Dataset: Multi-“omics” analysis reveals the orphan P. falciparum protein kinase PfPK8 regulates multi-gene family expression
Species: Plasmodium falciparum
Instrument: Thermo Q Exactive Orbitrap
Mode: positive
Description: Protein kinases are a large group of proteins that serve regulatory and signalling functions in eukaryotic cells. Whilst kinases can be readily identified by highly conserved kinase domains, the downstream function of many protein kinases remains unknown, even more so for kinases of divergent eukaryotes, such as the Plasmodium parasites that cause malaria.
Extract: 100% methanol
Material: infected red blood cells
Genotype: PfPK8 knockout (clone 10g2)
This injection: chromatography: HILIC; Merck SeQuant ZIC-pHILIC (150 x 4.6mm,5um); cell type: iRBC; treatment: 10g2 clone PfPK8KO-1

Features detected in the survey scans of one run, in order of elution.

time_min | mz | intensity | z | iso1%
28.24 | 539.416 | 3.7e5 | - | -
28.24 | 123.080 | 1.9e5 | - | -
28.24 | 157.086 | 1.7e5 | - | -
28.24 | 170.117 | 1.5e5 | - | -
28.24 | 262.165 | 1.4e5 | - | -
28.25 | 412.343 | 1.0e6 | - | -
28.25 | 384.311 | 9.0e5 | - | -
28.25 | 360.181 | 7.9e5 | - | -
28.25 | 311.233 | 4.7e5 | - | -
28.25 | 229.191 | 4.7e5 | - | -
28.25 | 267.172 | 3.8e5 | - | -
28.25 | 224.164 | 3.8e5 | - | -
28.25 | 401.320 | 3.8e5 | - | -
28.27 | 498.340 | 4.4e5 | - | -
28.27 | 207.159 | 2.2e5 | - | -
28.27 | 278.211 | 1.9e5 | - | -
28.27 | 340.416 | 1.7e5 | - | -
28.27 | 502.361 | 1.6e5 | - | -
28.29 | 231.251 | 4.3e5 | - | -
28.29 | 146.101 | 2.2e5 | - | -
28.30 | 343.154 | 7.2e5 | - | -
28.30 | 301.249 | 6.5e5 | - | -
28.30 | 368.316 | 5.9e5 | - | -
28.30 | 124.087 | 5.3e5 | - | -
28.30 | 400.245 | 5.0e5 | - | -
28.30 | 169.086 | 4.3e5 | - | -
28.30 | 334.186 | 1.9e5 | - | -
28.30 | 195.122 | 1.8e5 | - | -
28.30 | 182.154 | 1.5e5 | - | -
28.30 | 159.113 | 1.5e5 | - | -
28.32 | 213.160 | 1.1e6 | - | -
28.32 | 116.107 | 7.9e5 | - | -
28.32 | 461.341 | 5.6e5 | - | -
28.32 | 212.165 | 2.5e5 | - | -
28.32 | 274.164 | 2.0e5 | - | -
28.33 | 258.181 | 6.6e5 | - | -
28.33 | 354.302 | 6.1e5 | - | -
28.33 | 211.144 | 6.0e5 | - | -
28.33 | 280.264 | 5.2e5 | - | -
28.33 | 187.144 | 5.1e5 | - | -
28.33 | 340.094 | 4.8e5 | - | -
28.33 | 163.133 | 2.8e5 | - | -
28.33 | 362.240 | 2.2e5 | - | -
28.35 | 193.142 | 9.1e5 | - | -
28.35 | 446.323 | 7.1e5 | - | -
28.35 | 499.404 | 6.7e5 | - | -
28.35 | 183.078 | 5.7e5 | - | -
28.35 | 338.244 | 3.2e5 | - | -
28.35 | 485.332 | 2.6e5 | - | -
28.35 | 290.187 | 2.4e5 | - | -
28.36 | 746.570 | 9.5e5 | 1 | 26
28.36 | 340.705 | 8.5e5 | - | -
28.36 | 679.354 | 7.9e5 | - | -
28.36 | 221.175 | 7.7e5 | - | -
28.36 | 209.165 | 7.5e5 | - | -
28.36 | 491.301 | 6.0e5 | - | -
28.36 | 356.256 | 5.8e5 | - | -
28.36 | 437.313 | 4.9e5 | - | -
28.36 | 667.510 | 4.8e5 | - | -
28.36 | 213.178 | 4.6e5 | - | -
28.36 | 328.260 | 3.1e5 | - | -
28.38 | 680.636 | 8.0e5 | - | -
28.38 | 142.123 | 7.4e5 | - | -
28.38 | 470.441 | 6.1e5 | - | -
28.39 | 566.429 | 8.7e5 | - | -
28.39 | 693.492 | 5.4e5 | - | -
28.39 | 225.160 | 5.3e5 | - | -
28.39 | 97.684 | 3.8e5 | - | -
28.39 | 452.360 | 3.5e5 | - | -
28.41 | 113.334 | 9.1e5 | - | -
28.41 | 598.438 | 5.7e5 | - | -
28.41 | 354.284 | 4.9e5 | - | -
28.41 | 711.502 | 3.1e5 | - | -
28.41 | 210.148 | 2.5e5 | - | -
28.42 | 717.466 | 1.3e6 | - | -
28.42 | 467.323 | 8.3e5 | - | -
28.42 | 683.523 | 5.7e5 | - | -
28.44 | 244.174 | 8.7e5 | - | -
28.44 | 680.013 | 5.3e5 | - | -
28.46 | 329.244 | 6.2e5 | - | -
28.46 | 314.246 | 6.1e5 | - | -
28.46 | 85.189 | 3.1e5 | - | -
28.47 | 442.347 | 1.2e6 | - | -
28.47 | 272.197 | 1.0e6 | - | -
28.47 | 233.915 | 8.7e5 | - | -
28.47 | 695.506 | 8.2e5 | - | -
28.47 | 342.259 | 7.5e5 | - | -
28.47 | 208.170 | 6.1e5 | - | -
28.47 | 476.328 | 5.5e5 | - | -
28.47 | 277.731 | 5.4e5 | - | -
28.47 | 130.123 | 5.2e5 | - | -
28.47 | 215.165 | 2.9e5 | - | -
28.47 | 314.723 | 2.4e5 | - | -
28.49 | 340.327 | 1.3e6 | - | -
28.49 | 451.328 | 1.2e6 | 1 | 47
28.49 | 351.751 | 1.2e6 | - | -
28.49 | 85.064 | 1.1e6 | - | -
28.49 | 453.447 | 8.2e5 | - | -
28.49 | 272.233 | 7.1e5 | - | -
28.49 | 227.152 | 6.4e5 | - | -
28.49 | 703.498 | 6.1e5 | - | -
28.49 | 485.332 | 5.6e5 | - | -
28.49 | 201.160 | 5.4e5 | - | -
28.49 | 333.251 | 3.1e5 | - | -
28.49 | 815.698 | 2.7e5 | - | -
28.49 | 207.159 | 2.5e5 | - | -
28.50 | 334.761 | 8.9e5 | - | -
28.50 | 475.871 | 3.0e5 | - | -
28.52 | 464.334 | 1.3e6 | - | -
28.52 | 677.496 | 1.2e6 | 1 | 27
28.52 | 457.339 | 1.2e6 | - | -
28.52 | 456.352 | 1.2e6 | - | -
28.52 | 314.220 | 8.0e5 | - | -
28.52 | 566.929 | 7.9e5 | - | -
28.52 | 169.876 | 5.9e5 | - | -
28.52 | 472.323 | 5.3e5 | - | -
28.52 | 484.351 | 5.1e5 | - | -
28.52 | 628.437 | 5.0e5 | - | -
28.52 | 327.227 | 2.9e5 | - | -
28.52 | 102.091 | 1.9e5 | - | -
28.54 | 347.249 | 1.3e6 | - | -
28.54 | 359.237 | 1.1e6 | 2 | 52
28.54 | 410.326 | 9.1e5 | - | -
28.54 | 905.676 | 6.6e5 | - | -
28.54 | 411.297 | 5.4e5 | - | -
28.54 | 324.228 | 5.0e5 | - | -
28.55 | 453.239 | 7.4e5 | - | -
28.55 | 362.240 | 5.6e5 | - | -
28.57 | 439.327 | 7.0e5 | - | -
28.57 | 342.760 | 3.2e5 | - | -
28.57 | 247.179 | 2.3e5 | - | -
28.58 | 627.432 | 1.0e6 | - | -
28.58 | 718.474 | 6.7e5 | - | -
28.58 | 355.762 | 5.5e5 | - | -
28.58 | 260.233 | 5.0e5 | - | -
28.58 | 100.109 | 2.9e5 | - | -
28.58 | 483.317 | 2.8e5 | - | -
28.60 | 339.754 | 1.3e6 | - | -
28.60 | 343.306 | 9.7e5 | - | -
28.60 | 235.913 | 7.7e5 | - | -
28.60 | 464.837 | 7.4e5 | - | -
28.60 | 461.856 | 7.2e5 | - | -
28.60 | 170.154 | 5.8e5 | - | -
28.60 | 347.751 | 5.7e5 | - | -
28.60 | 111.044 | 5.4e5 | - | -
28.60 | 453.094 | 3.0e5 | - | -
28.60 | 463.353 | 2.4e5 | - | -
28.61 | 453.259 | 1.3e6 | - | -
28.61 | 227.199 | 6.6e5 | - | -
28.61 | 340.097 | 6.5e5 | - | -
28.61 | 100.112 | 5.8e5 | - | -
28.61 | 298.212 | 5.6e5 | - | -
28.61 | 226.144 | 5.5e5 | - | -
28.61 | 302.565 | 4.6e5 | - | -
28.61 | 257.150 | 4.3e5 | - | -
28.61 | 228.232 | 4.0e5 | - | -
28.61 | 186.185 | 2.7e5 | - | -
28.61 | 338.244 | 2.3e5 | - | -
28.61 | 355.245 | 2.3e5 | - | -
28.61 | 210.149 | 1.7e5 | - | -
28.63 | 235.173 | 8.2e5 | - | -
28.64 | 349.766 | 4.8e5 | - | -
28.64 | 498.367 | 4.4e5 | - | -
28.64 | 475.872 | 2.5e5 | - | -
28.64 | 214.144 | 1.8e5 | - | -
28.66 | 173.173 | 6.4e5 | - | -
28.66 | 473.334 | 6.1e5 | - | -
28.67 | 227.150 | 3.2e5 | - | -
28.69 | 347.751 | 4.7e5 | - | -
28.69 | 329.244 | 4.1e5 | - | -
28.69 | 446.322 | 3.5e5 | - | -
28.71 | 813.682 | 4.3e5 | - | -
28.71 | 342.265 | 4.1e5 | - | -
28.72 | 340.328 | 1.1e6 | 2 | 36
28.72 | 453.450 | 6.0e5 | - | -
28.72 | 326.282 | 1.3e5 | - | -
28.74 | 143.118 | 4.4e5 | - | -
28.74 | 680.634 | 3.6e5 | - | -
28.74 | 468.326 | 1.8e5 | - | -
28.75 | 340.190 | 7.6e5 | - | -
28.75 | 437.314 | 3.2e5 | - | -
28.75 | 328.260 | 3.1e5 | - | -
28.75 | 102.091 | 1.3e5 | - | -
28.77 | 276.714 | 2.3e5 | - | -
28.77 | 193.142 | 1.3e5 | - | -
28.78 | 362.241 | 3.0e5 | - | -
28.80 | 340.315 | 8.3e5 | - | -
28.80 | 679.389 | 6.4e5 | - | -
28.81 | 122.096 | 8.5e5 | - | -
28.81 | 340.705 | 6.9e5 | - | -
28.81 | 229.181 | 1.7e5 | - | -
28.83 | 452.360 | 4.7e5 | - | -
28.83 | 332.258 | 3.3e5 | - | -
28.83 | 123.055 | 2.7e5 | - | -
28.83 | 236.074 | 2.5e5 | - | -
28.83 | 150.112 | 2.0e5 | - | -
28.83 | 461.341 | 1.8e5 | - | -
28.85 | 340.419 | 2.7e5 | - | -
28.85 | 359.739 | 1.7e5 | - | -
28.88 | 259.165 | 3.7e5 | - | -
